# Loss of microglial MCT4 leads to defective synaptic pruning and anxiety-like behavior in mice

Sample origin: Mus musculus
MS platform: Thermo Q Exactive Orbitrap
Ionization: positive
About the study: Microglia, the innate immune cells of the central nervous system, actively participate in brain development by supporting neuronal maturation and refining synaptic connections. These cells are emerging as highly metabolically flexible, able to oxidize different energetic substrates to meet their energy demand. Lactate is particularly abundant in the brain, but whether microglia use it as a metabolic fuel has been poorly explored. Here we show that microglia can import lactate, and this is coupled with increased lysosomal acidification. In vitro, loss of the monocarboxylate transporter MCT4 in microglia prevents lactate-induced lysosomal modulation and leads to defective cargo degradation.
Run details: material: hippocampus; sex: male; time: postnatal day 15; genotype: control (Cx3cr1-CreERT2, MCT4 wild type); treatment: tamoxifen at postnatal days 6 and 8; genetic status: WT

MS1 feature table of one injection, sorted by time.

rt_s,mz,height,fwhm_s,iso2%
102,210.128,1.5e5,70,-
102,116.962,1.5e5,54,-
102,111.023,1.2e5,4,-
102,108.518,6.2e4,24,-
102,173.001,5.8e4,7,-
102,123.117,4.5e4,15,-
102,77.043,4.3e4,50,-
102,140.991,3.8e4,4,-
102,157.084,2.1e5,2,-
102,100.112,9.6e4,2,-
102,112.519,6.4e4,3,-
102,232.155,6.4e5,2,-
102,247.129,1.0e5,1,-
102,125.038,4.6e4,2,-
102,154.980,4.3e4,6,-
103,275.110,5.9e5,1,-
103,229.155,4.9e5,1,-
103,261.131,4.1e5,1,-
103,136.062,2.3e5,2,-
103,146.060,5.8e5,1,-
103,144.081,3.1e5,1,-
103,242.011,3.0e5,1,-
103,118.065,2.7e5,2,-
103,261.145,1.6e5,2,-
103,101.060,8.8e4,45,-
103,86.097,5.3e4,3,-
103,183.102,2.7e5,2,-
103,103.032,1.5e5,8,-
103,241.105,1.0e5,1,-
103,119.037,5.9e4,6,-
104,178.134,6.7e5,1,-
104,314.181,4.5e5,1,-
104,110.016,3.6e5,7,-
104,319.137,3.0e5,1,-
104,140.986,2.0e5,20,-
104,110.015,1.4e5,6,-
104,229.137,1.0e5,2,-
104,89.008,1.0e5,11,-
104,113.007,8.8e4,5,-
104,124.040,6.9e4,16,-
104,358.207,5.3e5,1,-
104,120.081,1.0e5,3,-
104,94.045,6.1e5,11,-
104,225.110,3.6e5,2,-
104,102.533,3.3e5,9,-
104,111.985,2.7e5,24,-
104,135.102,2.3e5,1,-
104,90.507,2.0e5,4,-
104,113.017,1.9e5,10,-
104,167.107,1.6e5,2,-
104,100.076,1.2e5,9,-
104,158.097,7.1e4,1,-
104,89.060,6.2e4,3,-
105,169.978,5.9e5,10,-
105,110.024,5.6e5,10,-
105,476.307,4.1e5,1,-
105,158.986,3.8e5,9,-
105,141.983,3.6e5,19,-
105,328.915,3.3e5,21,-
105,402.234,2.9e5,1,-
105,111.522,2.4e5,9,-
105,155.987,2.4e5,10,-
105,212.012,2.1e5,11,-
105,122.097,1.6e5,12,-
105,74.097,1.5e5,10,-
105,178.991,1.4e5,10,-
105,136.112,1.2e5,8,-
105,169.086,9.1e4,67,-
105,164.144,8.9e4,3,-
105,94.546,8.9e4,7,-
105,99.081,8.5e4,5,-
105,98.515,7.4e4,4,-
105,127.967,6.4e4,8,-
105,145.036,5.1e4,6,-
105,157.989,5.0e5,9,-
105,153.994,4.3e5,9,-
105,208.040,4.3e5,7,-
105,200.996,3.4e5,9,-
105,195.994,2.3e5,9,-
105,181.988,2.2e5,35,-
105,91.006,1.5e5,9,-
105,151.131,6.5e4,4,-
105,85.065,5.5e4,3,-
105,210.135,6.1e5,1,-
105,90.009,4.7e5,9,-
105,114.091,4.7e5,2,-
105,159.084,1.6e5,68,-
105,124.087,1.6e5,6,-
105,90.005,8.6e4,7,-
106,112.021,1.7e5,8,-
106,174.999,1.0e5,7,-
106,68.993,5.6e5,8,-
106,88.509,4.7e5,11,-
106,176.144,3.1e5,4,-
106,183.986,1.4e5,5,-
106,119.026,1.1e5,9,-
106,160.984,8.0e4,2,-
106,119.523,6.5e4,5,-
106,174.128,6.5e4,4,-
106,125.096,5.9e4,4,-
106,81.070,5.2e4,7,-
106,132.048,5.1e4,4,-
106,215.126,1.8e5,1,-
106,143.011,1.4e5,7,-
106,149.024,1.2e5,4,-
106,164.067,1.0e5,7,-
106,91.505,8.2e4,11,-
106,222.017,4.8e4,7,-
106,141.014,4.4e4,4,-
107,212.144,5.1e5,73,-
107,185.115,3.0e5,52,-
107,239.175,2.0e5,4,-
107,118.032,1.7e5,4,-
107,778.411,1.5e5,3,-
107,103.050,1.2e5,70,-
107,434.196,1.2e5,1,-
107,156.995,1.1e5,8,-
107,95.044,1.0e5,10,-
107,300.529,1.0e5,4,-
107,137.000,9.2e4,7,-
107,251.126,9.1e4,2,-
107,153.011,8.6e4,10,-
107,135.992,6.9e4,9,-
107,134.045,5.2e4,7,-
107,215.979,5.2e5,2,-
107,102.091,3.3e5,2,-
107,90.507,2.2e5,2,-
107,351.951,1.7e5,1,-
107,778.555,8.8e4,4,-
107,178.159,7.8e4,3,-
107,165.983,7.5e4,11,-
107,123.046,6.8e4,6,-
107,778.984,5.6e4,2,-
107,169.006,5.2e4,7,-
107,195.138,4.5e4,1,-
107,181.993,3.6e4,3,-
107,90.007,1.4e5,11,-
107,246.218,1.4e5,1,-
107,300.278,1.4e5,4,-
107,778.699,1.3e5,3,-
107,73.065,7.7e4,3,-
107,400.035,7.6e4,5,-
107,115.076,6.3e4,2,-
107,211.133,5.3e4,4,-
107,201.991,5.1e4,5,-
107,119.037,4.5e4,2,-
107,67.996,4.2e4,3,-
107,140.068,4.1e4,6,-
107,171.100,2.7e5,3,-
107,270.042,1.8e5,1,-
107,102.038,1.1e5,5,-
107,112.520,9.4e4,3,-
107,157.006,8.0e4,6,-
107,309.168,6.1e4,2,-
107,227.128,5.0e4,6,-
107,143.981,4.4e4,2,-
107,97.065,4.3e4,4,-
107,100.112,4.1e4,7,-
108,146.981,4.9e5,12,-
108,167.999,2.6e5,10,-
108,181.015,2.3e5,10,-
108,130.522,1.3e5,9,-
108,124.544,1.0e5,9,-
108,287.980,7.1e4,1,-
108,150.996,6.8e4,11,-
108,207.018,6.0e4,8,-
108,183.982,5.4e4,5,-
108,89.060,4.9e4,4,-
108,227.011,4.2e4,3,-
108,123.049,5.3e5,8,-
108,154.984,3.1e5,6,-
108,400.369,8.2e4,3,-
108,133.033,5.0e4,5,-
108,119.014,4.8e4,3,-
108,181.123,4.6e4,7,-
108,80.050,4.5e4,8,-
108,116.053,4.4e4,7,-
108,143.107,3.7e4,5,-
108,109.524,3.7e5,9,-
108,321.131,2.5e5,1,-
108,299.149,1.9e5,1,-
108,135.081,1.2e5,1,-
108,139.999,7.1e4,6,-
108,133.530,6.8e4,5,-
108,123.545,5.9e4,2,-
108,247.167,5.7e4,6,-
108,119.086,4.4e4,3,-
108,224.989,3.3e4,3,-
109,180.045,5.8e5,9,-
109,172.133,5.3e5,1,-
109,213.142,4.6e5,4,-
109,213.983,4.0e5,11,-
109,132.532,3.3e5,9,-
109,194.022,3.2e5,9,-
109,199.015,2.2e5,9,-
109,180.022,2.0e5,9,-
109,615.405,1.4e5,1,-
109,110.026,1.4e5,7,-
109,109.101,1.1e5,2,-
109,335.165,1.1e5,1,-
109,179.014,1.0e5,8,-
109,183.010,9.1e4,10,-
109,195.020,8.9e4,5,-
109,162.575,7.8e4,3,-
109,468.309,6.4e4,5,-
109,568.340,5.9e4,5,-
109,202.159,5.8e4,4,-
109,199.181,5.8e4,6,-
109,220.523,5.6e4,2,-
109,303.059,5.2e4,7,-
109,200.013,4.3e4,8,-
109,87.044,3.9e4,6,-
109,326.920,3.8e4,3,-
109,184.990,3.8e4,3,-
109,138.991,3.3e4,3,-
109,84.508,3.1e4,1,-
109,131.035,1.5e5,5,-
109,110.028,1.0e5,3,-
109,86.097,3.6e4,7,-
110,284.058,1.4e5,1,-
110,273.167,1.1e5,1,-
110,149.096,3.6e4,3,-
110,90.507,1.2e5,3,-
110,132.035,8.5e4,6,-
110,188.958,5.0e4,9,-
110,156.991,6.3e5,2,-
110,223.989,3.7e5,12,-
110,110.017,2.8e5,6,-
110,116.107,1.9e5,7,-
110,95.060,1.4e5,11,-
110,129.536,1.3e5,5,-
110,102.066,1.1e5,6,-
110,302.305,1.1e5,2,-
110,296.147,9.4e4,7,-
110,518.322,5.7e4,5,-
110,137.133,4.6e4,1,-
110,126.022,4.5e4,4,-
110,103.956,4.4e4,7,-
110,187.127,3.9e4,3,-
110,257.168,3.8e4,2,-
110,76.076,3.5e4,2,-
110,138.055,2.5e4,3,-
111,496.340,3.6e5,7,-
111,81.045,2.3e5,10,-
111,205.017,2.0e5,8,-
111,399.770,1.6e5,5,-
111,415.262,1.5e5,6,-
111,194.118,1.3e5,4,-
111,115.073,1.2e5,8,-
111,433.266,9.7e4,6,-
111,420.764,9.5e4,8,-
111,480.309,8.8e4,4,-
111,439.302,6.6e4,3,-
111,229.143,6.4e4,2,-
111,110.031,6.2e4,7,-
111,330.228,5.9e4,5,-
111,121.101,5.7e4,3,-
111,73.047,5.2e4,7,-
111,195.138,4.4e4,3,-
111,230.248,4.1e4,6,-
111,424.778,3.9e4,2,-
111,192.023,3.6e4,2,-
111,308.091,2.9e4,2,-
111,390.207,2.1e5,2,-
111,218.121,1.2e5,1,-
111,332.243,6.4e4,2,-
111,251.164,4.7e4,2,-
111,288.641,4.3e4,5,-
111,351.216,3.3e4,5,-
111,394.242,3.2e4,5,-
111,66.034,2.8e4,2,-
111,149.045,2.9e5,2,-
111,192.051,1.1e5,2,-
111,191.071,7.3e4,1,-
111,520.340,5.5e4,3,-
111,165.091,2.8e4,3,-
112,97.076,1.8e5,5,-
112,438.298,1.7e5,4,-
112,404.222,1.6e5,1,-
112,115.077,1.0e5,5,-
112,310.162,9.9e4,6,-
112,84.508,9.9e4,3,-
112,132.036,9.4e4,3,-
112,163.991,8.8e4,7,-
112,428.374,6.9e4,4,-
112,454.293,6.5e4,6,-
112,291.647,5.8e4,2,-
112,407.260,4.3e4,4,-
112,397.325,3.3e4,4,-
112,107.086,3.1e4,3,-
112,197.154,2.7e4,3,-
112,101.071,4.6e5,8,-
112,524.372,4.3e5,5,-
112,494.325,3.9e5,3,-
112,186.131,3.6e5,6,-
112,299.633,3.5e5,2,-
112,783.571,1.8e5,5,-
112,522.356,1.3e5,5,-
112,566.322,1.3e5,2,-
112,274.625,9.7e4,3,-
112,117.066,7.9e4,10,-
112,216.142,7.6e4,6,-
112,392.259,7.5e4,7,-
112,184.074,6.6e4,8,-
112,393.741,6.4e4,6,-
112,223.181,6.0e4,6,-
112,335.222,5.5e4,2,-
112,516.307,5.4e4,3,-
112,372.244,5.3e4,3,-
112,465.317,4.6e4,3,-
112,400.773,3.9e4,4,-
112,419.756,3.9e4,6,-
112,139.112,3.2e4,5,-
112,225.149,2.9e4,3,-
112,142.123,2.9e4,4,-
112,105.045,2.5e4,5,-
112,193.123,2.1e4,3,-
112,279.204,6.5e4,1,-
112,295.139,5.1e4,2,-
113,156.991,3.2e5,2,-
113,141.103,1.5e5,1,-
113,403.743,2.9e4,5,-
113,187.127,2.8e4,2,-
113,526.294,4.0e5,3,-
113,782.568,3.3e5,6,-
113,464.314,1.8e5,3,-
113,426.358,1.7e5,5,-
113,570.283,1.6e5,6,-
113,274.274,1.0e5,8,-
113,154.998,9.1e4,4,-
113,290.610,8.0e4,5,-
113,84.619,6.1e4,3,-
113,421.265,5.6e4,5,-
113,267.159,5.4e4,5,-
113,754.538,4.7e4,6,-
113,230.175,4.6e4,1,-
113,731.542,3.6e4,6,-
113,621.304,3.5e4,3,-
113,258.279,3.5e4,4,-
113,149.024,2.4e4,4,-
113,312.605,2.2e4,4,-
113,502.293,1.7e5,5,-
113,432.764,1.7e5,7,-
113,756.553,8.2e4,8,-
113,750.544,8.2e4,7,-
113,415.763,7.9e4,5,-
113,785.590,7.1e4,10,-
113,406.760,6.3e4,4,-
113,530.324,6.1e4,5,-
113,431.250,4.5e4,6,-
113,85.061,4.2e4,4,-
113,413.780,3.8e4,5,-
113,424.778,3.6e4,3,-
113,622.409,3.0e4,7,-
113,411.741,2.9e4,4,-
113,389.728,2.9e4,3,-
114,253.144,1.5e5,1,-
114,149.060,5.4e4,1,-
114,420.258,2.4e4,4,-
114,155.047,5.6e5,1,-
114,205.060,2.2e5,1,-
114,127.016,2.1e5,1,-
114,248.128,1.1e5,2,-
114,332.331,7.3e4,5,-
114,228.136,7.2e4,1,-
114,828.552,3.9e4,3,-
114,428.772,3.8e4,2,-
114,72.081,2.2e4,3,-
114,151.112,1.8e4,3,-
114,132.066,1.6e4,5,-
115,780.555,1.4e5,5,-
115,232.137,1.3e5,1,-
115,768.555,1.3e5,6,-
115,748.528,8.5e4,7,-
115,752.559,7.6e4,9,-
115,776.559,5.5e4,3,-
115,356.294,4.7e4,7,-
115,255.159,3.8e4,2,-
115,444.764,3.7e4,3,-
115,678.508,3.6e4,7,-
115,482.325,3.5e4,9,-
115,361.274,3.4e4,3,-
115,510.356,3.4e4,3,-
115,740.523,3.1e4,3,-
115,830.569,2.9e4,4,-
115,531.328,2.9e4,2,-
115,209.154,2.8e4,2,-
115,227.164,2.5e4,3,-
115,95.086,2.0e4,4,-
115,311.222,2.0e4,2,-
115,546.283,1.9e4,3,-
115,606.377,1.8e4,3,-
115,786.602,4.6e5,7,27
115,806.571,4.3e5,12,22
115,758.571,4.1e5,7,-
115,732.555,3.3e5,7,-
115,226.180,2.5e5,1,-
115,729.592,2.2e5,7,-
115,84.508,2.2e5,6,-
115,244.191,2.2e5,1,-
